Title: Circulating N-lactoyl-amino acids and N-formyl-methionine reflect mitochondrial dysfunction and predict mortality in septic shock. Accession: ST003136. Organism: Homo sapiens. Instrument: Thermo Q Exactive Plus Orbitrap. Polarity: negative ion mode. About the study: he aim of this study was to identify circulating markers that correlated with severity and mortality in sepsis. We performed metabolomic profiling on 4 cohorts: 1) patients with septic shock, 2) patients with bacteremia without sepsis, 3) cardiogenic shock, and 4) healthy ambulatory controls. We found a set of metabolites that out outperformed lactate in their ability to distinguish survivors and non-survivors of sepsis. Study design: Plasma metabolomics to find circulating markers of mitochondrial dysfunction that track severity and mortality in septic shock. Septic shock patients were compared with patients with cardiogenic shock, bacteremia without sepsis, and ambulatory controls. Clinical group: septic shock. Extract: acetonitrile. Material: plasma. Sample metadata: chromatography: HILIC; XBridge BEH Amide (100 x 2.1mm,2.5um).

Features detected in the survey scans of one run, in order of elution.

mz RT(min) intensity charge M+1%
653.184 4.85 5.0e5 - -
74.025 4.85 3.9e5 - -
150.055 4.85 3.6e5 - -
348.070 4.85 3.4e5 - -
675.165 4.85 2.5e5 - -
134.028 4.85 2.4e5 - -
513.141 4.85 2.2e5 - -
389.084 4.85 1.8e5 - -
483.148 4.85 1.7e5 - -
426.014 4.85 9.9e4 - -
156.065 4.85 9.0e4 - -
136.007 4.85 8.8e4 - -
250.075 4.85 8.1e4 - -
200.969 4.85 8.0e4 - -
132.020 4.85 6.0e4 - -
176.083 4.85 5.6e4 - -
88.988 4.85 5.5e4 - -
84.029 4.85 5.4e4 - -
473.085 4.87 7.0e5 - -
329.029 4.87 5.3e5 - -
291.109 4.87 5.1e5 1 15
198.075 4.87 3.7e5 - -
134.895 4.87 3.4e5 - -
307.047 4.87 2.3e5 - -
455.131 4.87 1.9e5 - -
156.053 4.87 1.4e5 - -
188.093 4.87 1.2e5 - -
476.025 4.87 1.2e5 - -
189.040 4.87 8.2e4 - -
90.010 4.87 7.8e4 - -
266.061 4.87 7.3e4 - -
316.045 4.87 5.9e4 - -
199.007 4.87 5.6e4 - -
191.108 4.87 5.1e4 - -
257.078 4.89 1.1e6 1 12
227.961 4.89 1.0e6 - -
349.125 4.89 3.7e5 1 19
341.110 4.89 2.8e5 - -
257.053 4.89 2.6e5 - -
279.060 4.89 2.5e5 - -
345.097 4.89 2.0e5 - -
104.036 4.89 1.9e5 - -
84.046 4.89 1.7e5 - -
136.892 4.89 1.2e5 - -
293.983 4.89 1.0e5 - -
190.072 4.89 8.2e4 - -
226.083 4.89 7.9e4 - -
102.064 4.89 7.3e4 - -
245.971 4.89 5.9e4 - -
900.862 4.89 5.2e4 - -
314.037 4.89 4.5e4 - -
284.268 4.89 4.0e4 - -
275.032 4.91 8.1e5 - -
150.067 4.91 7.6e5 - -
281.067 4.91 4.7e5 - -
418.001 4.91 3.6e5 - -
150.017 4.91 2.3e5 - -
251.018 4.91 2.2e5 - -
174.077 4.91 2.1e5 - -
286.978 4.91 1.9e5 - -
543.016 4.91 1.9e5 - -
422.029 4.91 1.5e5 - -
285.095 4.91 1.3e5 - -
176.002 4.91 1.2e5 - -
114.936 4.91 1.1e5 - -
394.075 4.91 9.9e4 - -
228.960 4.91 9.8e4 - -
341.054 4.91 8.6e4 - -
386.114 4.91 8.2e4 - -
164.000 4.91 8.1e4 - -
102.056 4.93 3.1e5 - -
223.098 4.93 1.7e5 - -
141.067 4.93 1.1e5 - -
179.108 4.93 8.7e4 - -
229.083 4.93 8.3e4 - -
368.120 4.93 6.7e4 - -
364.092 4.93 6.2e4 - -
232.020 4.93 5.2e4 - -
106.981 4.93 5.1e4 - -
396.119 4.93 4.6e4 - -
183.963 4.93 3.6e4 - -
529.192 4.95 7.8e5 1 27
264.093 4.95 5.0e5 - -
338.110 4.95 4.3e5 - -
97.041 4.95 2.7e5 - -
292.140 4.95 2.6e5 - -
109.041 4.95 2.4e5 - -
399.130 4.95 1.8e5 - -
334.082 4.95 1.8e5 - -
181.966 4.95 1.4e5 - -
298.160 4.95 1.3e5 - -
255.088 4.95 1.1e5 - -
334.095 4.95 9.0e4 - -
106.041 4.95 7.4e4 - -
192.029 4.95 6.0e4 - -
257.072 4.95 5.7e4 - -
145.051 4.95 5.3e4 - -
292.042 4.95 4.1e4 - -
102.056 4.97 8.8e5 - -
293.069 4.97 7.4e5 - -
326.109 4.97 6.7e5 1 13
169.062 4.97 5.8e5 - -
158.119 4.97 3.3e5 - -
128.071 4.97 2.3e5 - -
292.072 4.97 1.8e5 - -
262.130 4.97 1.3e5 - -
192.034 4.97 1.3e5 - -
308.113 4.97 7.3e4 - -
247.094 4.99 2.7e5 - -
116.972 4.99 1.3e5 - -
235.082 4.99 8.4e4 - -
134.865 4.99 5.5e4 - -
285.083 5.01 1.0e6 1 14
193.018 5.01 8.2e5 - -
128.072 5.01 6.8e5 - -
98.025 5.01 6.1e5 - -
180.034 5.01 5.7e5 - -
340.125 5.01 5.6e5 - -
117.019 5.01 5.0e5 - -
287.161 5.01 4.8e5 - -
206.010 5.01 4.6e5 - -
124.002 5.01 3.8e5 - -
245.043 5.01 3.7e5 - -
210.038 5.01 3.6e5 - -
360.097 5.01 2.9e5 - -
332.130 5.01 2.9e5 - -
442.193 5.01 1.5e5 - -
225.077 5.01 1.3e5 - -
247.040 5.01 1.2e5 - -
143.108 5.01 9.3e4 - -
103.004 5.03 1.0e6 - -
82.954 5.03 9.6e5 - -
248.072 5.03 7.2e5 - -
291.103 5.03 5.6e5 - -
313.115 5.03 4.8e5 - -
146.082 5.03 4.7e5 - -
375.141 5.03 4.7e5 - -
163.061 5.03 3.9e5 - -
84.951 5.03 3.8e5 - -
213.113 5.03 3.5e5 - -
283.068 5.03 3.2e5 - -
305.023 5.03 3.0e5 - -
245.139 5.03 2.8e5 - -
326.146 5.03 2.5e5 - -
264.087 5.03 1.7e5 - -
264.035 5.03 1.3e5 - -
344.134 5.03 1.2e5 - -
79.957 5.04 1.1e6 - -
306.086 5.04 9.3e5 - -
203.067 5.04 5.5e5 - -
125.007 5.04 5.1e5 - -
211.039 5.04 4.6e5 - -
299.136 5.04 4.4e5 - -
178.054 5.04 4.2e5 - -
73.019 5.04 4.0e5 - -
506.151 5.04 3.7e5 - -
362.146 5.04 3.1e5 - -
358.118 5.04 2.6e5 - -
241.108 5.04 2.4e5 - -
201.088 5.04 2.1e5 - -
368.125 5.04 2.1e5 - -
225.054 5.04 2.1e5 - -
125.004 5.04 2.0e5 - -
236.060 5.04 1.7e5 - -
263.012 5.04 1.2e5 - -
112.999 5.04 1.1e5 - -
147.946 5.04 7.7e4 - -
199.098 5.06 1.1e6 - -
366.151 5.06 1.0e6 1 31
369.121 5.06 8.6e5 1 14
222.047 5.06 6.8e5 - -
201.113 5.06 5.2e5 - -
269.060 5.06 4.2e5 - -
353.156 5.06 3.6e5 - -
365.120 5.06 2.7e5 - -
270.092 5.06 2.6e5 - -
454.093 5.06 2.5e5 - -
366.177 5.06 2.5e5 - -
84.009 5.06 2.4e5 - -
255.072 5.06 2.1e5 - -
224.078 5.06 1.9e5 - -
302.155 5.06 1.8e5 - -
334.127 5.06 1.6e5 - -
371.140 5.06 1.6e5 - -
309.132 5.06 1.2e5 - -
309.088 5.06 1.1e5 - -
176.056 5.06 8.3e4 - -
131.044 5.08 1.1e6 - -
163.061 5.08 1.0e6 - -
361.134 5.08 7.2e5 - -
272.098 5.08 6.3e5 - -
182.028 5.08 5.3e5 - -
278.118 5.08 3.6e5 - -
264.072 5.08 3.4e5 - -
92.037 5.08 2.3e5 - -
161.052 5.08 2.1e5 - -
217.083 5.08 2.0e5 - -
186.081 5.08 1.7e5 - -
269.078 5.10 9.1e5 - -
312.094 5.10 9.0e5 - -
133.051 5.10 4.5e5 - -
191.056 5.10 4.4e5 - -
215.044 5.10 4.0e5 - -
113.028 5.10 3.3e5 - -
121.039 5.10 3.1e5 - -
547.169 5.10 2.8e5 - -
401.076 5.10 1.9e5 - -
293.176 5.10 1.8e5 - -
135.068 5.10 1.8e5 - -
317.092 5.12 9.8e5 - -
162.023 5.12 8.5e5 - -
145.062 5.12 5.7e5 - -
249.062 5.12 5.4e5 - -
318.114 5.12 4.7e5 - -
185.085 5.12 4.6e5 - -
485.167 5.12 4.5e5 - -
401.698 5.12 4.0e5 - -
311.666 5.12 4.0e5 - -
325.125 5.12 2.9e5 - -
437.134 5.12 2.8e5 - -
86.025 5.12 2.7e5 - -
369.110 5.12 2.5e5 - -
244.076 5.12 2.0e5 - -
257.071 5.12 1.8e5 - -
151.059 5.12 1.8e5 - -
109.041 5.12 1.5e5 - -
96.009 5.12 1.5e5 - -
114.992 5.12 1.1e5 - -
452.223 5.14 1.1e6 - -
342.123 5.14 8.7e5 - -
175.025 5.14 7.7e5 - -
314.093 5.14 6.1e5 - -
348.143 5.14 5.8e5 - -
171.066 5.14 5.3e5 - -
227.079 5.14 3.7e5 - -
127.001 5.14 3.5e5 - -
329.109 5.14 3.4e5 - -
135.048 5.14 3.4e5 - -
156.027 5.14 3.1e5 - -
505.146 5.14 2.8e5 - -
147.030 5.14 2.5e5 - -
335.129 5.14 2.0e5 - -
128.005 5.14 1.9e5 - -
158.046 5.14 1.8e5 - -
243.135 5.14 1.5e5 - -
111.009 5.14 1.5e5 - -
552.192 5.14 1.5e5 - -
159.030 5.14 1.4e5 - -
258.073 5.14 1.3e5 - -
148.052 5.16 9.6e5 - -
104.035 5.16 9.4e5 - -
244.094 5.16 9.4e5 - -
225.062 5.16 8.1e5 - -
269.088 5.16 8.0e5 - -
76.040 5.16 7.1e5 - -
153.017 5.16 6.7e5 - -
112.017 5.16 6.1e5 - -
107.035 5.16 5.7e5 - -
159.077 5.16 5.5e5 - -
99.045 5.16 5.1e5 - -
261.059 5.16 5.0e5 - -
219.064 5.16 4.9e5 - -
231.082 5.16 4.9e5 - -
275.108 5.16 4.8e5 - -
153.092 5.16 4.7e5 - -
316.097 5.16 4.4e5 - -
117.033 5.16 4.0e5 - -
87.045 5.16 3.8e5 - -
567.317 5.16 3.8e5 - -
110.045 5.16 3.6e5 - -
120.057 5.16 3.6e5 - -
94.039 5.16 3.4e5 - -
120.045 5.16 3.0e5 - -
169.070 5.16 3.0e5 - -
377.146 5.16 2.9e5 - -
321.080 5.16 2.8e5 - -
101.021 5.16 2.7e5 - -
265.093 5.16 2.7e5 - -
152.056 5.16 2.7e5 - -
267.079 5.16 2.3e5 - -
153.059 5.16 2.2e5 - -
305.161 5.16 2.2e5 - -
204.051 5.16 2.1e5 - -
183.060 5.16 2.1e5 - -
163.025 5.16 2.0e5 - -
86.052 5.16 1.7e5 - -
91.059 5.16 1.6e5 - -
112.040 5.16 8.8e4 - -
183.069 5.18 1.1e6 - -
117.019 5.18 1.1e6 - -
115.040 5.18 9.9e5 - -
99.009 5.18 9.6e5 - -
97.030 5.18 9.4e5 - -
412.039 5.18 9.2e5 - -
122.045 5.18 9.0e5 - -
243.124 5.18 8.5e5 - -
316.117 5.18 6.7e5 - -
277.087 5.18 6.3e5 - -
364.137 5.18 5.8e5 - -
102.046 5.18 5.5e5 - -
553.189 5.18 5.0e5 - -
77.016 5.18 4.3e5 - -
370.156 5.18 3.7e5 - -
129.019 5.18 3.6e5 - -
81.035 5.18 3.2e5 - -
282.084 5.18 3.1e5 - -
559.209 5.18 2.9e5 - -
201.038 5.18 2.9e5 - -
96.017 5.18 2.4e5 - -
207.051 5.18 2.3e5 - -
407.096 5.18 2.3e5 - -
107.042 5.18 1.5e5 - -
76.028 5.18 1.1e5 - -
190.072 5.18 1.1e5 - -
210.071 5.18 1.0e5 - -
110.025 5.18 1.0e5 - -
91.004 5.20 7.9e5 - -
143.024 5.20 4.1e5 - -
233.078 5.20 4.1e5 - -
93.046 5.20 4.0e5 - -
171.041 5.20 3.7e5 - -
113.021 5.20 1.9e5 - -
215.024 5.20 1.8e5 - -
171.027 5.20 1.6e5 - -
252.074 5.20 1.4e5 - -
195.089 5.20 1.2e5 - -
127.051 5.22 1.1e6 - -
353.120 5.22 8.9e5 - -
282.119 5.22 8.0e5 - -
211.061 5.22 7.9e5 - -
215.067 5.22 6.2e5 - -
378.151 5.22 4.8e5 - -
288.140 5.22 4.8e5 - -
130.051 5.22 4.5e5 - -
359.140 5.22 4.4e5 - -
134.978 5.22 3.8e5 - -
162.041 5.22 3.7e5 - -
320.110 5.22 1.8e5 - -
327.100 5.22 1.7e5 - -
303.113 5.22 1.5e5 - -
215.092 5.22 1.4e5 - -
317.109 5.22 1.0e5 - -
135.082 5.24 4.0e5 - -
125.018 5.24 3.4e5 - -
217.108 5.24 3.2e5 - -
204.088 5.24 3.2e5 - -
121.014 5.24 1.5e5 - -
223.082 5.24 1.2e5 - -
215.046 5.24 1.1e5 - -
293.034 5.24 1.0e5 - -
217.048 5.26 1.0e6 - -
411.127 5.26 5.3e5 - -
275.054 5.26 4.6e5 - -
271.006 5.26 4.6e5 - -
203.104 5.26 4.2e5 - -
369.121 5.26 2.7e5 - -
176.056 5.26 2.2e5 - -
126.905 5.26 1.2e5 - -
221.062 5.26 1.0e5 - -
264.035 5.26 7.5e4 - -
152.047 5.26 6.0e4 - -
145.014 5.28 1.1e6 - -
256.991 5.28 9.4e5 - -
245.043 5.28 8.8e5 - -
329.088 5.28 8.8e5 - -
284.145 5.28 8.6e5 - -
256.094 5.28 6.7e5 - -
287.089 5.28 6.1e5 - -
225.088 5.28 4.3e5 - -
278.070 5.28 4.1e5 - -
158.082 5.28 3.3e5 - -
172.025 5.28 3.2e5 - -
379.013 5.28 2.6e5 - -
230.103 5.28 2.2e5 - -
114.936 5.28 9.8e4 - -
312.823 5.28 8.7e4 - -
124.015 5.30 8.2e5 - -
96.021 5.30 7.7e5 - -
547.042 5.30 7.6e5 - -
241.012 5.30 5.0e5 - -
183.029 5.30 4.5e5 - -
278.981 5.30 4.0e5 - -
187.098 5.30 3.2e5 - -
372.042 5.30 2.8e5 - -
96.960 5.30 2.2e5 - -
191.020 5.30 1.9e5 - -
224.980 5.30 1.5e5 - -
114.935 5.30 1.4e5 - -
112.999 5.30 1.1e5 - -
100.004 5.30 9.0e4 - -
283.030 5.30 7.3e4 - -
329.099 5.32 1.0e6 - -
101.061 5.32 9.7e5 - -
211.028 5.32 8.3e5 - -
322.083 5.32 5.2e5 - -
293.114 5.32 4.7e5 - -
189.003 5.32 4.7e5 - -
430.050 5.32 4.6e5 - -
373.005 5.32 3.2e5 - -
117.929 5.32 1.9e5 - -
